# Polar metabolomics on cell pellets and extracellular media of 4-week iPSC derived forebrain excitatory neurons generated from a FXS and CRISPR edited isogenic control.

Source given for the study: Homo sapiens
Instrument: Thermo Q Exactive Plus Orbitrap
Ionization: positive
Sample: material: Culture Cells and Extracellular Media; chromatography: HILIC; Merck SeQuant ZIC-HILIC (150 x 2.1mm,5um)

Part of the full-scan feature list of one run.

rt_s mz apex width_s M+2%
3 158.118 2.8e5 26 -
4 139.098 8.3e4 35 -
6 137.082 2.4e5 35 -
7 149.082 1.7e5 38 -
7 87.056 1.5e5 33 -
9 122.072 5.5e5 35 -
9 85.077 2.6e5 38 -
9 150.103 1.2e5 32 -
9 174.113 1.0e5 30 -
9 199.152 3.6e4 20 -
9 158.093 3.0e4 19 -
10 84.056 9.5e4 54 -
12 113.071 3.9e5 115 -
12 136.087 3.4e5 35 -
12 228.123 3.8e4 22 -
12 71.069 3.3e4 10 -
12 170.154 3.1e4 7 -
12 194.154 2.6e4 22 -
13 145.097 1.9e5 118 -
14 71.061 5.0e4 49 -
14 113.046 3.7e4 22 -
14 259.190 3.3e4 7 -
16 876.799 3.3e4 9 -
16 171.077 3.1e4 12 -
16 214.099 2.8e4 9 -
16 111.044 2.3e4 7 -
17 161.092 4.2e4 16 -
17 214.217 3.2e4 28 -
17 215.103 2.7e4 13 -
19 125.082 2.5e5 121 -
19 167.093 9.8e4 113 -
19 209.154 3.4e4 17 -
19 98.985 2.4e4 7 -
20 101.071 3.8e5 33 -
20 100.051 1.8e5 48 -
20 98.097 1.6e5 38 -
20 200.128 7.4e4 27 -
20 251.201 2.4e4 22 -
22 114.128 2.2e5 38 -
22 112.051 1.6e5 52 -
22 138.103 1.0e5 39 -
22 230.139 3.9e4 7 -
22 400.887 3.6e4 22 -
22 133.101 3.3e4 17 -
22 129.055 3.2e4 19 -
23 175.098 1.3e5 51 -
23 105.045 1.1e5 10 -
23 257.150 5.2e4 38 -
23 88.051 5.0e4 65 -
23 139.062 3.6e4 17 -
23 297.243 3.4e4 28 -
23 664.457 2.8e4 19 -
23 848.769 2.8e4 9 -
23 83.050 2.8e4 9 -
23 214.180 2.5e4 9 -
25 72.081 5.5e5 20 -
25 123.081 4.6e4 45 -
25 186.149 4.2e4 102 -
25 258.243 4.1e4 26 -
25 130.168 3.8e4 15 -
25 167.107 3.7e4 41 -
25 126.128 3.5e4 23 -
25 130.207 3.0e4 15 -
25 394.353 2.8e4 10 -
25 124.051 2.6e4 10 -
26 322.910 4.3e4 7 -
26 192.077 2.6e4 12 -
28 203.184 3.4e4 35 -
29 130.155 1.0e5 19 -
29 172.112 4.5e4 23 -
29 126.078 4.4e4 83 -
29 200.201 4.1e4 32 -
29 96.064 4.0e4 30 -
30 130.154 1.5e5 23 -
30 130.163 1.1e5 23 -
30 132.166 9.0e4 22 -
30 130.148 5.7e4 16 -
30 130.169 5.2e4 15 -
30 232.181 3.7e4 12 -
30 438.379 3.5e4 16 -
30 252.159 3.0e4 29 -
30 285.124 3.0e4 38 -
30 94.046 2.8e4 16 -
30 551.632 2.8e4 25 -
30 194.104 2.8e4 23 -
32 130.123 3.2e5 99 -
32 131.156 8.0e4 23 -
32 131.165 6.3e4 13 -
32 186.185 3.9e4 20 -
32 353.207 3.8e4 87 -
32 207.018 3.4e4 19 -
32 171.138 3.4e4 19 -
32 210.124 3.3e4 13 -
32 113.083 3.2e4 57 -
32 252.189 2.6e4 9 -
32 218.104 2.4e4 12 -
33 105.045 1.1e5 12 -
33 87.045 3.4e4 10 -
33 850.783 3.1e4 61 -
33 192.088 3.1e4 28 -
33 312.362 2.6e4 12 -
35 72.081 5.3e5 10 -
35 130.166 6.0e4 33 -
35 146.060 4.4e4 67 -
35 270.316 3.4e4 47 -
35 105.034 3.3e4 35 -
35 139.062 2.9e4 13 -
36 222.098 3.3e4 47 -
38 89.060 4.3e4 84 -
38 274.910 3.4e4 93 -
38 280.163 3.3e4 12 -
39 131.165 5.0e4 15 -
39 210.149 3.5e4 35 -
39 848.767 3.1e4 9 -
39 124.112 2.8e4 15 -
41 213.233 6.5e4 39 -
41 212.128 3.0e4 12 -
42 105.045 1.2e5 15 -
42 254.175 3.6e4 39 -
42 233.078 3.5e4 12 -
42 173.165 3.4e4 13 -
42 205.086 3.2e4 41 -
42 164.107 3.1e4 16 -
42 131.126 2.9e4 19 -
42 138.128 2.8e4 10 -
42 224.165 2.5e4 13 -
42 129.055 2.4e4 13 -
44 133.064 3.7e4 77 -
45 772.273 3.1e4 28 -
48 95.061 4.3e5 87 -
48 228.123 4.0e4 36 -
48 256.263 3.4e4 17 -
48 380.337 2.9e4 19 -
48 183.102 2.7e4 13 -
48 290.123 2.5e4 10 -
48 182.081 2.4e4 15 -
48 173.082 2.3e4 15 -
48 310.201 2.2e4 7 -
49 337.296 6.9e4 47 -
49 160.901 3.6e4 66 -
49 214.253 3.4e4 16 -
51 232.170 4.2e4 87 -
51 172.112 4.1e4 64 -
51 123.117 3.7e4 25 -
51 237.164 3.7e4 16 -
51 708.511 3.6e4 48 -
51 297.242 3.3e4 45 -
51 156.991 3.2e4 34 -
51 290.269 3.2e4 77 -
51 212.105 2.4e4 16 -
52 209.165 3.9e4 64 -
52 161.092 3.7e4 13 -
52 400.887 3.5e4 67 -
52 229.118 2.8e4 29 -
52 97.065 2.7e4 18 -
54 209.154 2.9e4 57 -
55 105.070 4.2e4 80 -
55 394.353 3.4e4 41 -
55 253.191 2.9e4 16 -
55 133.086 2.1e4 9 -
57 242.284 3.3e4 48 -
57 322.910 2.9e4 16 -
57 98.985 2.4e4 20 -
58 105.045 1.1e5 22 -
58 234.149 3.9e4 92 -
58 225.196 3.6e4 90 -
58 250.892 3.2e4 42 -
58 146.165 3.0e4 18 -
58 258.243 3.0e4 10 -
58 377.229 2.8e4 18 -
58 111.044 2.6e4 15 -
58 241.180 2.4e4 12 -
60 112.040 5.6e4 90 -
60 376.306 3.4e4 55 -
60 256.263 3.0e4 35 -
60 551.632 2.9e4 18 -
60 169.072 2.8e4 15 -
60 196.133 2.7e4 7 -
60 225.124 2.6e4 9 -
60 252.025 2.4e4 17 -
61 206.154 5.6e4 61 -
61 195.088 4.0e4 73 -
61 244.933 3.1e4 22 -
61 240.181 3.1e4 9 -
61 154.072 3.0e4 19 -
61 231.134 2.4e4 18 -
62 286.238 4.2e4 85 -
64 133.101 3.4e4 26 -
64 239.212 2.9e4 28 -
64 103.132 2.7e4 19 -
65 137.107 5.0e4 86 -
65 470.143 3.8e4 29 -
65 115.076 3.4e4 54 -
65 772.272 3.3e4 47 -
65 664.457 3.0e4 39 -
65 183.088 2.9e4 38 -
65 182.081 2.4e4 16 -
67 105.074 3.8e4 74 -
67 122.060 3.4e4 20 -
67 171.138 3.0e4 25 -
